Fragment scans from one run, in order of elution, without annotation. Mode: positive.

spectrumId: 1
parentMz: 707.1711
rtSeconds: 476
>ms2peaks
80.9387,19;
162.8980,27;
167.0521,59;
184.0661,30;
223.0731,28;
225.0416,97;
227.0378,29;
299.0948,36;
301.0317,23;
301.0621,16;
342.9918,18;
356.0836,25;
357.0796,42;
359.0228,23;
361.0066,29;
371.0952,20;
372.1115,35;
372.7465,18;
373.1086,35;
375.0723,33;
377.3086,17;
415.0384,30;
427.7386,18;
429.0878,50;
430.1020,37;
431.0910,45;
445.1134,21;
447.1233,32;
467.7160,17;
505.1067,18;
546.6390,17;
594.8116,18;
594.9279,18;
691.4525,25;
692.5409,27;
707.1715,999

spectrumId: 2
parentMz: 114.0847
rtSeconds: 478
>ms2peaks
74.9268,63;
79.0466,72;
86.0867,103;
89.9893,78;
92.9396,63;
98.9987,179;
110.0060,103;
114.0855,999

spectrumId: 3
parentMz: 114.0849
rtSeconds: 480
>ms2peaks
74.9281,81;
92.9408,101;
108.0051,97;
114.0850,999

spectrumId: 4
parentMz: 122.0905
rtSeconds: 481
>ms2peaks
79.0454,190;
80.9394,60;
105.0633,999;
106.0634,101;
122.0901,374

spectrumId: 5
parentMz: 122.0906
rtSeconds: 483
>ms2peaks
103.0495,84;
105.0632,999;
106.0666,157;
122.0930,241

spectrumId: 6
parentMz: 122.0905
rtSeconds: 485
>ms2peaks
79.0445,60;
80.0508,65;
105.0265,52;
105.0626,999;
122.0896,340

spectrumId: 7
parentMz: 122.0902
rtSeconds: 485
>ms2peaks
104.0512,36;
105.0618,999;
106.0641,63;
122.0920,202

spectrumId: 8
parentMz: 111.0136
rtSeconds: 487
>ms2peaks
78.9936,104;
82.0455,66;
87.9978,286;
88.9947,59;
92.8944,40;
94.0207,45;
97.0019,999;
97.9996,166;
98.9999,64;
106.0083,398;
107.0059,137

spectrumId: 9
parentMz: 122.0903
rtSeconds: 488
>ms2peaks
79.0437,54;
103.0481,48;
105.0636,999;
106.0654,39;
122.0901,209

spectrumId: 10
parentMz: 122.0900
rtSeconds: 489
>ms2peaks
79.0490,45;
105.0631,999;
106.0661,171;
122.0903,390

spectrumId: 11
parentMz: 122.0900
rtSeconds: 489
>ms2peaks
105.0626,999;
106.0599,115;
122.0900,277

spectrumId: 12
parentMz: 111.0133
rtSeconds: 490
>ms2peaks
78.9892,74;
87.9962,422;
88.9950,194;
96.0013,84;
96.9789,84;
97.0017,999;
97.9977,107;
100.0083,131;
106.0077,349

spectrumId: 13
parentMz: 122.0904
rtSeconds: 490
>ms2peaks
103.0468,31;
105.0619,999;
122.0914,160

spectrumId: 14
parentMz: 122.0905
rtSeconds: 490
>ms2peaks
79.0504,41;
89.0009,45;
98.9383,39;
103.0471,61;
105.0636,999;
106.0666,27;
110.0078,44;
122.0915,320

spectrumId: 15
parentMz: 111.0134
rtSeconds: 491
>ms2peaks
78.9899,125;
87.9969,827;
88.0488,125;
88.0707,157;
88.9931,658;
97.0008,999;
99.9957,102;
106.0071,470;
106.8778,82;
107.0034,55

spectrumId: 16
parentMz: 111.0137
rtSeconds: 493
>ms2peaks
78.9895,176;
87.9968,531;
97.0022,999;
100.0011,200;
105.9669,102;
106.0092,380;
106.1123,46;
107.0047,67;
109.0129,176

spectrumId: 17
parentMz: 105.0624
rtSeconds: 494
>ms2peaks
79.0455,64;
103.0449,147;
105.0631,999

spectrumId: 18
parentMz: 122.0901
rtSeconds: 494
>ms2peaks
79.0466,25;
80.9290,38;
103.0487,33;
105.0630,999;
106.0676,67;
122.0905,218

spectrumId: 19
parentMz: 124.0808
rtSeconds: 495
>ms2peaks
106.0254,64;
106.0695,67;
107.0737,58;
124.0796,999

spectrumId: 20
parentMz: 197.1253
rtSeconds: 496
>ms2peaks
80.9356,100;
98.0539,71;
100.0637,103;
141.0678,100;
148.9527,54;
153.0638,93;
154.0723,118;
169.1345,57;
170.1376,114;
197.1246,999

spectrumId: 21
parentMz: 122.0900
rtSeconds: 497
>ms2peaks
79.0429,84;
94.0545,93;
103.0520,65;
105.0332,56;
105.0626,999;
106.0665,87;
122.0912,318

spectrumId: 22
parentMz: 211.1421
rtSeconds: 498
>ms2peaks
76.0342,114;
86.0879,220;
87.0916,68;
95.0763,59;
98.0510,80;
144.0776,68;
151.1128,108;
152.0746,59;
153.0740,96;
183.1467,108;
211.1412,999

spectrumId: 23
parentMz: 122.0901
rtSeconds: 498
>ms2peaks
79.0451,95;
83.0534,38;
105.0624,999;
106.0694,40;
106.9014,38;
122.0906,198

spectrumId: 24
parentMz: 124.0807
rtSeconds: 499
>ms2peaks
84.0575,82;
124.0791,999

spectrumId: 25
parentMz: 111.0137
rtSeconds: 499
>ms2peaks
87.9967,527;
97.0023,999;
97.1080,198;
97.9324,165;
98.0002,154;
100.0045,137;
100.9990,132;
106.0079,851;
107.0079,137

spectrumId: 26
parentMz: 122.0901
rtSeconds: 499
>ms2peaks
77.0275,48;
79.0460,57;
83.0510,61;
103.0490,26;
104.0513,38;
105.0624,999;
106.0678,42;
106.9410,40;
122.0903,147

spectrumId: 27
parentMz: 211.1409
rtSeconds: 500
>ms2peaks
85.0330,69;
86.0829,96;
98.0518,63;
99.0771,108;
114.0795,63;
127.0822,33;
135.1024,63;
136.1184,90;
137.0406,87;
158.0299,51;
182.1158,54;
183.1473,69;
185.1066,60;
211.1414,999

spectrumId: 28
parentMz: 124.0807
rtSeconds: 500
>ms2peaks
106.0662,78;
115.9578,75;
124.0787,999

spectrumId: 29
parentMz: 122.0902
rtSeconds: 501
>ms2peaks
103.0387,38;
105.0629,999;
106.0645,43;
106.9956,33;
122.0890,157

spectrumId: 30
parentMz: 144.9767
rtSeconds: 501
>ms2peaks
102.9528,34;
121.9596,999;
122.9650,63;
123.9581,50;
131.9561,162;
133.9564,37;
133.9740,81;
144.9729,156

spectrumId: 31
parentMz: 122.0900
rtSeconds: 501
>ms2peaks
79.0455,49;
105.0625,999;
106.0512,29;
106.0666,76;
122.0901,336

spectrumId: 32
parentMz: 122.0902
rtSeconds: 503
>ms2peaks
77.0315,62;
79.0440,52;
81.0525,83;
103.0478,54;
105.0625,999;
106.0671,147;
107.0536,80;
122.0924,386

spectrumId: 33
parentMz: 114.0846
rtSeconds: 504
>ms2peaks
92.9418,77;
114.0857,999

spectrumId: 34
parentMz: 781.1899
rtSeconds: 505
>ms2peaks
75.0343,20;
149.0397,15;
168.0464,15;
223.0622,71;
224.0591,30;
225.0459,55;
226.0461,34;
227.0421,18;
239.0922,19;
252.1251,14;
268.9903,17;
283.0229,15;
285.0110,36;
286.0092,45;
287.0017,17;
297.0825,57;
299.0662,48;
300.0575,18;
301.0605,69;
301.0883,17;
303.0645,18;
355.0675,55;
356.0708,46;
357.0692,37;
358.0613,15;
371.0996,90;
372.1046,77;
373.0984,80;
374.0983,25;
431.0884,39;
445.1248,14;
446.1198,36;
447.0768,17;
447.1111,17;
503.1039,28;
781.1884,999

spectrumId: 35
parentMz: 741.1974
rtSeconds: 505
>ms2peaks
91.0509,78;
147.0630,108;
149.0348,76;
167.0524,445;
168.0533,164;
190.9958,62;
197.9739,64;
225.0416,225;
229.0018,89;
239.0921,365;
241.0912,76;
266.9950,89;
278.9776,67;
281.0527,176;
283.0267,78;
285.0059,110;
295.1018,64;
299.0603,999;
300.0587,149;
301.0588,146;
302.0610,71;
341.0212,68;
342.9950,64;
344.9739,124;
346.9784,81;
355.0706,138;
359.0302,218;
359.0914,59;
360.0345,100;
361.0363,67;
415.0341,141;
416.0508,65;
429.0847,222;
431.0847,62;
503.1139,211;
504.1035,86

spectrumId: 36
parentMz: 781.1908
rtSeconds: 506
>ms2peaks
107.9581,38;
132.9217,41;
168.0551,47;
169.0560,38;
203.0427,45;
207.0019,50;
224.0609,67;
268.9747,80;
284.8068,53;
285.8104,39;
297.0711,50;
299.0602,132;
301.0486,41;
308.8504,39;
351.2137,39;
355.0611,36;
356.0784,66;
357.0695,60;
359.0381,74;
371.1007,113;
372.0174,61;
372.0983,93;
373.0904,99;
384.7378,50;
405.7519,44;
416.8674,56;
418.0196,39;
421.0451,41;
429.0884,91;
446.1231,58;
447.1165,52;
462.6975,41;
583.2755,45;
714.0161,44;
761.4777,39;
781.1876,999

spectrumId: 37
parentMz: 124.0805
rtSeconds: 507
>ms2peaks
83.0506,108;
106.0659,214;
107.0506,47;
124.0812,999

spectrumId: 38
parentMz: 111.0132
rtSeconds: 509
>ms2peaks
87.9961,432;
97.0028,999;
97.9978,157;
100.0074,73;
102.9433,117;
106.0071,777;
107.0080,152;
109.0131,54

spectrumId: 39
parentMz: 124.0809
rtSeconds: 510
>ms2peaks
104.0507,52;
105.0357,71;
106.0663,161;
124.0804,999

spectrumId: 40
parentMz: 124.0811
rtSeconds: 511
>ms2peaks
83.0452,35;
106.0663,176;
124.0816,999

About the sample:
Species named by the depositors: Homo sapiens
Instrument: maXis
Sample: setting: aerobic; extract: SPE, 100% methanol elution; method: C18 reverse phase, positive ESI, maXis Impact HD; strain: Enterococcus faecalis TX2137; medium: tryptic soy broth; material: culture supernatant
Dataset: HMP cultures full set
Accession: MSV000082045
